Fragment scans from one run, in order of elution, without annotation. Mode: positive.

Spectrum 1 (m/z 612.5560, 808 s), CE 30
53.0346/53%
60.0166/54%
72.8789/60%
130.9201/55%
170.1823/53%
175.1501/53%
302.7799/81%
302.7993/100%
561.6614/59%

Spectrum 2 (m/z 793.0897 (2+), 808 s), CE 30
111.7737/32%
191.0825/31%
216.5816/35%
302.7830/100%
405.3569/29%
416.8814/33%
522.4797/35%
551.2828/31%
592.1779/32%
607.5563/72%
651.5290/40%
701.3484/61%
784.5516/41%
805.5079/38%
832.7213/38%
1281.2080/37%
1354.3322/35%
1508.2738/37%

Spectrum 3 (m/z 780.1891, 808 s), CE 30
62.0925/45%
81.9083/33%
91.0814/29%
184.0730/100%
283.0677/36%
302.7946/96%
456.2211/34%
549.4095/31%

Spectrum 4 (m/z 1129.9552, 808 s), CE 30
123.1560/15%
218.7727/22%
262.8743/18%
302.7898/89%
302.8114/27%
380.1543/16%
563.4626/34%
589.4782/100%
593.0688/18%
707.0283/29%
800.3067/20%

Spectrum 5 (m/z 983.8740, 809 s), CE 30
105.0700/4%
122.0963/2%
131.0856/5%
302.7843/6%
355.2988/10%
367.2996/4%
384.3253/100%
401.3521/29%
665.5961/3%

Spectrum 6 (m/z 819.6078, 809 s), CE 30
74.1051/6%
86.0967/8%
135.8680/8%
137.1310/6%
167.1017/6%
184.0732/100%
185.0764/12%
207.0683/7%
302.7983/23%
344.4133/6%
451.5410/7%
462.9890/7%
675.1331/7%

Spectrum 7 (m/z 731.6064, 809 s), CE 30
60.0467/15%
184.0730/100%
207.1451/13%
216.1843/13%
216.1977/13%
302.7958/43%
374.0447/12%
376.8687/14%
384.3265/41%
385.3296/41%
386.3413/56%
387.3449/56%
403.3687/14%
444.2314/16%
659.8567/14%

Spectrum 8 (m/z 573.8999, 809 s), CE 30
53.9506/44%
113.0753/43%
228.2068/46%
267.3037/42%
287.8499/50%
302.7820/58%
302.8012/100%
391.3678/65%
558.1756/65%

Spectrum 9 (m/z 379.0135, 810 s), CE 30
106.0300/29%
112.0743/34%
150.1832/31%
160.1664/28%
275.0811/28%
302.7943/100%

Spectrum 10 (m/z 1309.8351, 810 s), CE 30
105.0995/7%
126.0550/18%
134.8875/6%
186.0757/10%
204.0865/11%
262.2522/100%
268.9144/7%
280.0732/7%
280.2638/16%
290.0155/7%
302.7983/19%
579.7961/7%
864.1182/8%
1137.9077/7%

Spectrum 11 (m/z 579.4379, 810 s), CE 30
104.8918/16%
122.9541/18%
302.7904/100%
435.3082/17%
505.0421/18%
563.9348/17%

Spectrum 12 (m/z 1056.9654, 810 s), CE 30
74.0948/13%
74.0970/85%
107.0223/15%
302.7932/100%
384.3250/47%
401.3512/33%
490.0132/14%
692.8666/18%
707.4936/25%
859.4679/17%
891.1070/17%

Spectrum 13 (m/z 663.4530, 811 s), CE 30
53.9556/13%
77.9934/14%
78.0025/12%
97.9576/14%
100.1123/38%
165.0143/13%
173.0606/14%
245.9787/15%
271.3331/15%
302.7922/53%
364.3568/29%
371.9447/15%
381.3833/100%
439.2021/38%
495.2661/96%
551.3265/32%

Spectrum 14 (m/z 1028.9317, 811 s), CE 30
74.8734/3%
105.0700/4%
129.0092/3%
131.0854/4%
151.0572/3%
223.9777/3%
302.7985/10%
355.2988/10%
367.2996/5%
375.7765/3%
384.3253/100%
385.3312/4%
401.3522/41%
402.3572/3%
665.5978/4%
668.0029/3%
702.2037/4%
974.4782/3%

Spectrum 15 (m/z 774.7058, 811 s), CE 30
86.0968/4%
184.0731/100%

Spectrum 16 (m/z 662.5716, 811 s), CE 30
65.0754/30%
80.8858/30%
82.0347/30%
90.9835/30%
122.1430/28%
127.0979/31%
216.7581/36%
302.7975/100%
306.3008/37%
339.2390/30%
385.7738/31%
425.6930/33%
468.2047/31%
543.9033/36%
647.2271/32%

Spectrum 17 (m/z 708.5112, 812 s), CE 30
51.0131/15%
67.9301/16%
67.9801/15%
100.0263/17%
103.9146/16%
124.9030/15%
302.7975/46%
495.2647/100%
500.4682/16%
551.3259/81%

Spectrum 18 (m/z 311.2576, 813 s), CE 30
69.0703/55%
72.0356/25%
81.0702/73%
83.0859/28%
95.0858/60%
97.1016/31%
105.9807/30%
121.1012/54%
213.9832/100%
238.7503/32%
311.2569/76%

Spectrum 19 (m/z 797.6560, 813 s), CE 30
86.0968/8%
122.8763/4%
146.9816/27%
184.0731/100%
302.7854/12%
302.8095/4%
397.7975/4%
401.1401/4%
527.0734/4%
560.4835/4%
592.5375/4%
614.5181/6%
635.9152/4%
653.1734/5%
656.5693/5%
671.7836/4%
701.4430/6%
772.2541/6%

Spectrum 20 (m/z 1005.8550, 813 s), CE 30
117.8794/10%
118.0431/9%
138.1155/11%
144.1467/13%
302.7835/19%
302.8033/24%
448.3724/13%
537.5627/11%
567.7484/12%
701.9057/17%
705.5887/66%
1005.8541/100%

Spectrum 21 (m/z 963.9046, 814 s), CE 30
100.1122/25%
198.1275/7%
201.8515/6%
280.7984/8%
302.7990/21%
364.3566/28%
381.3833/100%
417.9035/7%
459.5377/7%
504.3315/7%
550.2267/7%
645.6282/47%
751.1472/7%
927.3690/8%

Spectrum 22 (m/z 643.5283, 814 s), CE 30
75.9650/30%
186.8458/34%
203.1793/66%
229.9699/33%
241.2314/29%
244.2194/29%
287.2367/51%
296.3051/33%
302.7854/100%
375.2627/31%
536.0858/29%
549.0742/33%

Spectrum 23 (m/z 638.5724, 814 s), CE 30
53.0188/41%
59.9841/41%
148.9226/42%
180.0474/44%
241.2969/41%
302.7843/100%
320.0532/45%
596.5457/48%

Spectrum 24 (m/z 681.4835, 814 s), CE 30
68.9577/3%
100.1123/22%
105.0699/5%
108.0146/3%
121.0195/3%
218.8777/3%
251.8601/3%
262.1075/3%
302.7807/5%
302.8026/6%
316.0971/3%
326.0911/4%
364.3561/27%
381.3831/100%
384.3253/4%
400.3190/4%
640.6491/3%
645.6281/22%

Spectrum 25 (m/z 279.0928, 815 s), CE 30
87.0643/5%
87.9703/6%
104.0824/5%
149.0231/16%
188.0436/5%
213.2563/12%
213.2713/17%
232.0590/5%
242.7837/5%
242.8907/5%
279.0928/100%

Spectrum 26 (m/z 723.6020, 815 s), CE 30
61.9110/7%
62.0844/6%
62.0860/7%
165.9104/7%
194.0191/7%
210.7976/82%
210.8084/16%
227.1011/6%
230.9922/7%
287.2612/8%
302.7782/9%
302.7959/17%
427.8049/7%
495.2639/25%
548.0978/8%
606.9973/7%
696.1027/7%
723.5991/100%

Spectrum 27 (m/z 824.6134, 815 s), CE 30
62.0545/9%
86.0968/8%
88.9172/7%
125.1221/6%
138.0035/7%
140.0766/7%
146.9812/9%
166.0031/8%
184.0732/100%
302.7806/9%
302.7976/16%
308.1627/8%
364.2697/10%
576.2919/8%
647.3543/8%
655.3581/7%
709.4640/8%

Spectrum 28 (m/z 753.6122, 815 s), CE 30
74.0996/4%
105.9806/5%
184.0731/100%
236.1457/5%
245.8111/5%
302.7776/8%
302.7980/15%
353.2488/5%
368.2860/5%
483.8699/5%
696.6714/5%

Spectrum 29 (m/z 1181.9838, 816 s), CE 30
126.0082/23%
299.2353/24%
302.7805/46%
302.7986/54%
340.0760/24%
540.4835/27%
589.4814/45%
609.4839/32%
615.4944/100%
647.3338/30%

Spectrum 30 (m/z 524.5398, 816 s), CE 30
73.9447/12%
97.1013/14%
246.8799/10%
256.2628/32%
268.2994/100%
286.3082/10%
302.7896/40%
323.9944/12%
408.2380/10%

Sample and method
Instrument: Thermo Q Exactive HF-X Orbitrap
Run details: method: data-dependent MS2, positive mode; run type: pooled QC; chromatography: Reversed phase; Thermo Accucore C30 (150 x 2.1mm,2.6um); material: Hep3B Cells
Data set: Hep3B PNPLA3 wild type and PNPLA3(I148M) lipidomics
